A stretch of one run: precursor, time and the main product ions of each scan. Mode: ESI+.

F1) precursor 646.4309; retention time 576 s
strong (>30%): 646.429
medium (5-30%): 83.092 111.078 207.139 216.144 223.097 234.148 280.153 283.121 400.254 459.266 474.278 534.305 535.318 568.424 586.410 587.411 644.415

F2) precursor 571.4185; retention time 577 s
strong (>30%): 571.421
medium (5-30%): 107.046 129.055 188.100 248.150 259.113 268.824 283.270 295.210 298.025 329.149 333.117 333.248 367.943 371.161 500.167 569.249 569.461

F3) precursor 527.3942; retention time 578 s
strong (>30%): 527.393
medium (5-30%): 121.062 156.074 157.985 163.149 183.060 184.892 217.104 222.120 227.087 241.129 263.238 309.234 359.346 371.214 483.883 488.108 509.390

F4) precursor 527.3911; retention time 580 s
strong (>30%): 527.390
medium (5-30%): 140.073 149.018 171.011 176.931 183.076 184.893 222.111 233.172 234.212 242.854 303.946 356.299 416.275 465.377 485.300 508.425 525.394

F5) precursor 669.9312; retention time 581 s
strong (>30%): 203.130 669.932
medium (5-30%): 145.088 175.134 200.121 226.955 250.142 258.182 278.132 316.211 341.193 359.198 425.274 429.272 503.319 561.345 667.442 667.514

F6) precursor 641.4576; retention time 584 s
strong (>30%): 280.154 477.319
medium (5-30%): 172.123 234.156 281.150 296.152 298.163 317.189 318.130 335.198 365.186 399.232 467.284 472.270 478.329 479.325 494.421 584.391

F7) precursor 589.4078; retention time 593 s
strong (>30%): 199.129 413.267
medium (5-30%): 127.048 136.834 139.075 176.070 178.203 179.103 200.135 200.162 241.129 284.965 406.149 414.268 459.328 551.335 587.379 587.545

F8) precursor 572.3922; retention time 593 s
strong (>30%): 202.123 460.259 572.393
medium (5-30%): 121.899 186.888 227.207 230.120 248.127 252.878 266.143 287.147 309.202 349.164 400.245 497.206 546.438 570.444 570.701

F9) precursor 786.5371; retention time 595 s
strong (>30%): 117.093 175.132 291.219 430.290 786.537
medium (5-30%): 186.129 203.130 206.135 215.084 215.145 255.151 273.190 325.210 401.785 434.386 775.548 782.656 784.567

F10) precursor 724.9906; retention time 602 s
strong (>30%): 87.046 200.122 203.127 233.179 261.169 580.537 685.433 686.443
medium (5-30%): 145.085 157.122 177.122 212.982 229.143 258.165 319.211 663.500 687.432 724.986

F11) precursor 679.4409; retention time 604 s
strong (>30%): 237.080 239.090 677.412 679.438
medium (5-30%): 97.070 200.856 217.116 222.082 353.217 363.256 400.257 423.281 427.261 475.389 477.320 536.477 537.484 577.456

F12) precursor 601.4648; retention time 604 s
strong (>30%): 601.469
medium (5-30%): 125.093 157.116 162.046 166.938 224.101 267.109 268.977 269.163 284.824 285.822 286.178 325.165 333.171 414.987 430.275 436.308 558.430

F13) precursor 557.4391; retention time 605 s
strong (>30%): 557.438
medium (5-30%): 87.056 93.003 222.975 284.816 352.818 433.348 490.425 512.499 514.432
weak (<5%): 135.116 162.910 184.887 186.888 244.132 249.030 402.264 554.856

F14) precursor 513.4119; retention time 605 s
strong (>30%): 513.414
weak (<5%): 141.056 167.085 215.146 239.096 243.152 255.109 305.980 319.806 336.806 344.120 353.154 371.163 385.205 387.256 457.299 506.858 511.353

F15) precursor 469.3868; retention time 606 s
strong (>30%): 469.387
weak (<5%): 151.107 158.057 184.891 214.251 282.320 286.773 311.089 317.103 376.422 408.713 425.299 432.785 465.892 467.221 467.340 467.370 467.808

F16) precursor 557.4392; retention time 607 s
strong (>30%): 557.441
medium (5-30%): 70.058 87.049 208.136 213.086 232.111 232.132 327.207 356.067 358.242 447.330 489.303 495.352 497.359 499.411 513.359 555.370 555.436

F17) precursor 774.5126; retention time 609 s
strong (>30%): 774.516
medium (5-30%): 108.085 115.078 186.166 209.120 260.166 289.165 306.189 334.166 336.178 354.186 524.426 560.682 712.478 715.066 715.480 771.499 772.501

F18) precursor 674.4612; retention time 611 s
strong (>30%): 294.135 674.457
medium (5-30%): 149.059 174.110 189.071 211.062 223.094 227.137 295.136 314.975 325.271 391.276 421.255 476.889 477.329 535.477 672.452 672.521

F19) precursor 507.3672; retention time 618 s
strong (>30%): 505.333 507.367
medium (5-30%): 170.966 175.040 176.067 186.052 215.090 232.226 240.250 242.848 265.111 284.033 299.141 320.859 395.257 406.790 441.293 459.304

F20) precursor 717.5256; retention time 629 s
strong (>30%): 575.502 576.509 577.517
medium (5-30%): 59.052 157.104 164.008 206.138 238.147 282.279 311.264 575.571 578.529 579.533 671.468 713.500 714.499 715.503 717.528

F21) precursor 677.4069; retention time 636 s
strong (>30%): 391.256 675.423 677.409
medium (5-30%): 179.143 200.952 201.959 242.288 273.176 284.819 335.210 394.736 521.390 563.373 578.526 631.433 663.454 671.075 675.486

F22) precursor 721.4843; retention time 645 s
strong (>30%): 267.087 719.470 721.483
medium (5-30%): 203.070 221.080 239.237 286.101 341.163 371.742 397.212 562.445 576.496 577.517 578.520 579.531 579.618 609.372 718.546

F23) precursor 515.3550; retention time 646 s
strong (>30%): 515.355
medium (5-30%): 124.964 163.095 175.032 176.073 184.889 195.102 246.807 265.027 275.785 286.854 294.005 307.805 404.300 429.277 472.346 489.830 513.409

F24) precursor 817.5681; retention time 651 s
strong (>30%): 814.544 815.037 815.536 817.560
medium (5-30%): 136.114 236.175 262.937 265.124 283.118 284.026 314.090 362.156 377.935 446.174 734.461 760.570 761.512 762.505

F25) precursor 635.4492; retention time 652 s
strong (>30%): 633.435 635.449
medium (5-30%): 107.970 175.032 409.180 521.312 522.304 523.327 524.330 579.393
weak (<5%): 178.981 226.955 239.096 251.316 394.187 411.204 485.310 623.485

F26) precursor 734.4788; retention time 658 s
strong (>30%): 226.954 730.526 731.528 732.524 734.489
medium (5-30%): 87.053 120.973 164.007 185.990 237.075 240.096 301.225 597.483 673.470 674.466 675.481 676.499 695.465

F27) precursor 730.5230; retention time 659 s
strong (>30%): 728.503 730.523
medium (5-30%): 166.089 186.006 200.248 237.078 239.097 292.834 299.203 326.873 329.026 531.080 591.530 648.420 699.460 727.479 727.971 728.984

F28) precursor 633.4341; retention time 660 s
strong (>30%): 521.305 633.431
medium (5-30%): 157.126 160.033 243.965 244.049 269.994 301.076 305.237 319.955 335.967 399.168 435.262 505.485 562.449 579.415 631.387 631.423

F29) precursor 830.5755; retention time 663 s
strong (>30%): 830.575
medium (5-30%): 87.045 152.103 175.029 226.874 226.952 279.112 335.187 349.249 390.957 430.911 473.258 693.478 704.583 747.049 760.495 769.539 828.558

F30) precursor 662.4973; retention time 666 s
strong (>30%): 523.469 662.500
medium (5-30%): 61.956 80.945 96.091 125.093 175.032 176.067 226.947 286.312 336.182 420.308 467.318 510.561 524.476 550.375 551.394 659.470

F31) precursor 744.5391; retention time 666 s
strong (>30%): 744.537
medium (5-30%): 148.977 164.008 170.050 190.937 191.007 215.975 269.105 374.127 399.236 633.436 645.362 684.510 684.973 699.418 699.487 700.518 742.524

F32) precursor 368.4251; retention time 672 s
strong (>30%): 368.428
medium (5-30%): 166.161 183.186 184.884 200.976 203.067 213.005 235.052 240.046 249.023 285.189 300.217 310.160 324.325 325.332 349.322 366.270
weak (<5%): 315.186

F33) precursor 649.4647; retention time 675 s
strong (>30%): 647.449 649.465
medium (5-30%): 195.065 211.059 213.074 229.074 366.190 423.200 425.209 475.302 476.293 477.316 535.321 537.341 538.342 587.430 589.438 590.453

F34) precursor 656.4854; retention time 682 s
strong (>30%): 544.361 656.486
medium (5-30%): 158.943 200.005 200.952 216.924 225.074 226.948 227.956 264.123 276.118 323.993 432.239 545.361 546.379 547.380 554.251 569.451

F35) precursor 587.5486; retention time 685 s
strong (>30%): 587.551
medium (5-30%): 115.083 175.035 176.065 190.921 216.922 226.951 227.033 313.021 316.130 371.241 450.983 459.319 479.342 530.357 556.773 560.362 584.874

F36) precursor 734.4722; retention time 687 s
strong (>30%): 226.951 734.471
medium (5-30%): 164.009 184.893 185.050 205.101 215.148 286.178 345.184 362.934 436.893 465.219 478.223 530.864 593.554 691.982 732.011 732.538

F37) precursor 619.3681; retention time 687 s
strong (>30%): 619.366
medium (5-30%): 90.978 116.056 162.999 176.036 176.065 198.998 210.049 226.958 335.250 540.027 558.030 574.369 616.471 616.588 617.411 617.474 617.552

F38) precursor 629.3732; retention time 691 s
strong (>30%): 629.374
medium (5-30%): 134.018 158.970 176.065 216.925 218.925 226.952 237.101 275.045 300.983 326.937 355.032 545.339 561.317 573.477 582.601 627.339 627.547

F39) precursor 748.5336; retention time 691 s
strong (>30%): 216.923 688.516 748.535
medium (5-30%): 107.087 195.001 254.112 340.221 417.313 459.005 469.391 506.333 666.529 667.526 689.505 702.408 703.400 744.544 745.535

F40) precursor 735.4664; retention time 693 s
strong (>30%): 164.006 575.500 735.467
medium (5-30%): 120.964 165.168 226.952 320.816 363.195 495.272 550.551 551.329 575.429 597.486 599.501 607.395 695.458 733.426 733.482

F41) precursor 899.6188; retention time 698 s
strong (>30%): 88.066 145.084 175.134 200.123 200.937 203.129 215.139 229.135 244.156 258.163 287.196 313.219 316.707 439.225 700.914 734.466 762.383 899.611

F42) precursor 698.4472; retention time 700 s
strong (>30%): 87.043 97.103 123.118 133.177 138.092 145.086 158.960 171.102 190.934 193.094 226.954 229.143 261.164 291.203 568.437 679.454 680.456 696.592

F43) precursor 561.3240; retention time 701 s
strong (>30%): 559.386 559.516 561.327
medium (5-30%): 80.948 90.985 176.070 256.887 258.917 262.934 262.966 282.279 345.190 355.159 431.954 515.318 519.258 558.486 559.334

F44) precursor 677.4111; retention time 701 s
strong (>30%): 677.410
medium (5-30%): 164.117 291.241 328.215 391.233 421.270 496.288 551.333 567.310 606.565 611.417 617.473 621.451 632.411 638.591 663.443 675.449 675.505

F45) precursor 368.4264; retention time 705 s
strong (>30%): 324.334 368.430
medium (5-30%): 114.077 121.108 128.875 209.073 226.899 235.041 325.327
weak (<5%): 184.883

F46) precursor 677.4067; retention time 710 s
strong (>30%): 677.410
medium (5-30%): 93.067 142.856 154.061 209.160 303.145 311.228 335.809 383.909 457.336 481.278 491.696 587.427 612.487 614.068 619.365 646.389 675.481

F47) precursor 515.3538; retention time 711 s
strong (>30%): 515.356
medium (5-30%): 88.059 212.106 225.135 255.223 256.269 257.247 257.269 260.179 311.018 314.827 359.141 427.277 441.789 446.977 453.752 469.313 513.409

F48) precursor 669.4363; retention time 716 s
strong (>30%): 226.953 669.440
medium (5-30%): 87.060 148.003 224.897 236.995 261.178 265.005 290.001 312.834 328.316 362.926 430.918 510.557 513.423 526.500 545.336 667.400

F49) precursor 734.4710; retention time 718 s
strong (>30%): 734.464
medium (5-30%): 157.129 164.008 184.078 217.154 221.162 226.950 288.199 302.990 417.270 430.919 459.884 478.976 521.406 597.489 695.451 704.617 732.550

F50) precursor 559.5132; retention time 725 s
strong (>30%): 162.052 216.926 515.321 559.513
medium (5-30%): 126.033 158.967 172.025 204.978 228.950 283.265 286.826 299.125 334.844 363.000 513.334 522.890 540.330 542.444

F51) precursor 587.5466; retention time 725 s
strong (>30%): 587.545
medium (5-30%): 130.159 173.109 193.048 216.921 218.958 226.953 247.945 252.875 369.250 381.944 382.861 405.955 459.319 459.817 534.385 585.455 585.520

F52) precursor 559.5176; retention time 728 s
strong (>30%): 559.515
medium (5-30%): 90.976 158.960 161.020 176.070 216.945 226.954 228.028 230.020 247.173 315.192 510.911 515.325 519.683 538.360 547.657 557.395 557.564

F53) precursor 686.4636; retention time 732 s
strong (>30%): 132.103 133.085 157.126 164.011 216.920 226.943 239.063 243.288 261.170 284.911 300.982 326.876 352.903 523.461 549.487 642.892 683.489 686.469

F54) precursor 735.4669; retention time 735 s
strong (>30%): 226.949 430.918 735.459
medium (5-30%): 83.089 120.970 227.968 296.992 362.929 392.898 424.910 425.135 426.378 431.927 580.099 600.909 615.016 732.465 733.552

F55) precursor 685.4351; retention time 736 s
strong (>30%): 121.974 135.000 175.027 178.027 209.120 226.951 239.058 240.247 290.038 295.125 313.133 334.021 371.233 459.278 577.372 643.435 683.430 685.430

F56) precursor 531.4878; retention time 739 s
strong (>30%): 531.485
medium (5-30%): 90.978 128.956 151.081 158.965 178.118 184.893 190.924 193.974 197.023 201.950 226.950 262.187 263.893 294.033 298.032 354.317 413.283

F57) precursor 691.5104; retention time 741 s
strong (>30%): 689.494 691.509
medium (5-30%): 106.965 115.075 135.116 216.921 220.217 226.950 298.141 318.989 368.023 465.241 549.490 550.488 551.517 577.374 579.391 580.398

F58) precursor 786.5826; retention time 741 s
strong (>30%): 786.581
medium (5-30%): 176.062 207.110 243.938 284.301 294.944 312.047 346.036 349.235 394.191 449.274 479.929 584.979 594.979 674.456 675.004 678.458 784.575

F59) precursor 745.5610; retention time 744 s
strong (>30%): 745.560
medium (5-30%): 87.042 132.994 157.124 161.020 172.039 226.958 252.882 268.935 287.943 289.176 308.821 442.910 476.296 477.034 504.302 667.922 702.429

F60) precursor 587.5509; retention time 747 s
strong (>30%): 587.549
medium (5-30%): 90.978 171.016 190.924 199.132 213.124 216.929 226.954 244.894 318.992 328.838 358.238 362.132 385.150 386.857 455.028 563.411 585.491

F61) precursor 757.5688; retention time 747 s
strong (>30%): 757.567
medium (5-30%): 210.050 216.923 217.071 226.953 242.969 285.129 300.686 351.214 371.248 452.969 454.833 494.554 515.314 545.024 645.434 689.511 755.327

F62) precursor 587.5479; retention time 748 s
strong (>30%): 587.548
medium (5-30%): 90.978 135.006 135.095 158.961 176.063 213.016 216.921 226.952 244.931 247.098 247.999 337.966 385.060 385.122 459.310 495.323 584.449

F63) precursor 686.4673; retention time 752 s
strong (>30%): 82.945 120.961 176.059 186.121 197.080 216.924 232.883 237.162 242.283 309.273 382.974 406.912 452.260 481.317 549.483 577.376 619.443 686.469

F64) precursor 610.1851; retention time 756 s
strong (>30%): 299.062 355.070 356.069
medium (5-30%): 87.045 149.048 167.055 221.087 239.095 267.004 281.049 282.283 285.009 286.013 287.007 327.333 357.074 373.078 418.997

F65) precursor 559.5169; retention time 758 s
strong (>30%): 559.517
medium (5-30%): 111.080 147.003 158.966 162.999 183.178 200.954 201.132 216.921 230.038 235.220 256.922 281.297 333.008 350.362 356.010 367.207 515.321

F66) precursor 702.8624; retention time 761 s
strong (>30%): 158.965 226.951
medium (5-30%): 162.049 227.959 230.050 271.257 280.212 298.028 299.082 301.935 312.071 371.248 433.984 463.432 464.914 500.019 666.359 699.452

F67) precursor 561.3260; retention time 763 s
strong (>30%): 559.517
medium (5-30%): 107.971 219.067 226.949 275.996 301.072 310.312 371.229 377.174 433.293 448.541 472.044 491.913 515.318 517.488 559.380 559.456 561.322

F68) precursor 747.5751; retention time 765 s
strong (>30%): 745.560 747.576
medium (5-30%): 87.045 131.032 216.925 226.953 270.977 332.878 342.022 373.136 475.238 506.335 521.309 633.435 634.438 635.440 635.521 745.146

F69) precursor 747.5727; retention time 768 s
strong (>30%): 745.553 747.571
medium (5-30%): 123.127 290.220 537.391 633.437 635.448 636.452 637.451 744.455
weak (<5%): 127.940 178.906 190.948 200.124 522.317 680.422 738.090 744.504

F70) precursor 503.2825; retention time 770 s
strong (>30%): 503.281
medium (5-30%): 161.143 180.954 191.066 252.875 255.229 298.024 349.279 366.970 369.255 399.238 455.362 457.205 457.284 458.281 459.277 501.337 501.381

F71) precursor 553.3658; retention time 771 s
strong (>30%): 550.632 551.629
medium (5-30%): 112.039 176.062 198.084 205.098 210.122 298.348 299.350 315.172 331.095 335.224 349.179 364.731 427.178 539.242 551.356 551.764

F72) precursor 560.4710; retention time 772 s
strong (>30%): 175.032 216.916 237.190 253.099 298.213 457.278 465.695 474.903 501.323 513.340 513.507 515.325 516.331 531.822 543.558 557.372 557.485 558.542

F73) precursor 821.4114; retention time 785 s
strong (>30%): 685.437 686.438
medium (5-30%): 99.082 156.147 157.136 158.099 158.119 162.117 163.113 218.918 226.952 352.896 460.463 464.409 555.830 687.443 705.450 760.476

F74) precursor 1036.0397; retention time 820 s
strong (>30%): 115.038 943.993
medium (5-30%): 100.082 391.020 692.855 770.221 794.306 804.530 807.730 821.028 835.899 836.192 858.726 871.754 933.877 945.003 945.119 985.647

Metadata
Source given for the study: Homo sapiens
Instrument: maXis
Preparation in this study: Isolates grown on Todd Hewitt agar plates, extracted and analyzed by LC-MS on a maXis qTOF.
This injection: medium: Todd Hewitt agar; material: clinical isolate from cystic fibrosis patient
Study: CF Strains Todd Hewitt Agar
Tags: Cystic fibrosis, bacterial isolates
